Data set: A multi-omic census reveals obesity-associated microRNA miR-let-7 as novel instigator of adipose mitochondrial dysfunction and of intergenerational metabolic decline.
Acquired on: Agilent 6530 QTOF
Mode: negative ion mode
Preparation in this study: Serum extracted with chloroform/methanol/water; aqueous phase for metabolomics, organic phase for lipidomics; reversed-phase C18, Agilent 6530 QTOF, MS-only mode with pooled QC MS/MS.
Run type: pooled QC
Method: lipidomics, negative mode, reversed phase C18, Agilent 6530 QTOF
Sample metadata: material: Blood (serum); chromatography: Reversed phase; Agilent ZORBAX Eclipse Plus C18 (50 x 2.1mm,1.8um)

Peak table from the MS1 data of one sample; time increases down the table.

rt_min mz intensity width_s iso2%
8.83 301.005 1.3e3 11 -
8.83 690.994 1.2e3 58 -
8.84 225.017 1.6e3 6 -
8.84 415.302 1.2e3 8 -
8.85 159.076 1.8e3 12 -
8.85 202.031 1.5e3 4 -
8.85 155.001 2.5e3 7 -
8.85 365.030 2.0e3 5 -
8.86 179.057 1.8e3 51 -
8.86 240.978 1.3e3 30 -
8.86 367.000 1.2e3 3 -
8.86 684.977 1.1e3 21 -
8.87 311.168 1.5e3 19 -
8.87 181.070 1.2e3 11 -
8.87 687.003 1.1e3 33 -
8.87 169.064 1.1e3 5 -
8.88 146.971 1.2e3 13 -
8.88 159.109 1.1e3 9 -
8.89 288.015 1.6e3 10 -
8.89 297.080 1.6e3 6 -
8.90 269.245 1.3e3 11 -
8.90 202.027 1.2e3 3 -
8.90 160.058 1.2e3 9 -
8.90 454.118 1.4e3 28 -
8.91 538.998 3.0e3 109 -
8.93 531.001 2.0e3 39 -
8.93 203.026 1.5e3 10 -
8.93 499.169 1.5e3 108 -
8.93 423.136 1.4e3 4 -
8.93 192.961 1.2e3 12 -
8.93 303.002 1.2e3 10 -
8.94 209.004 2.8e3 182 -
8.94 220.996 1.8e3 12 -
8.94 195.084 1.2e3 11 -
8.95 852.695 1.2e3 8 -
8.96 274.961 1.2e3 4 -
8.97 240.097 1.4e3 6 -
8.97 520.957 1.3e3 5 -
8.97 390.001 1.2e3 10 -
8.97 401.134 1.2e3 20 -
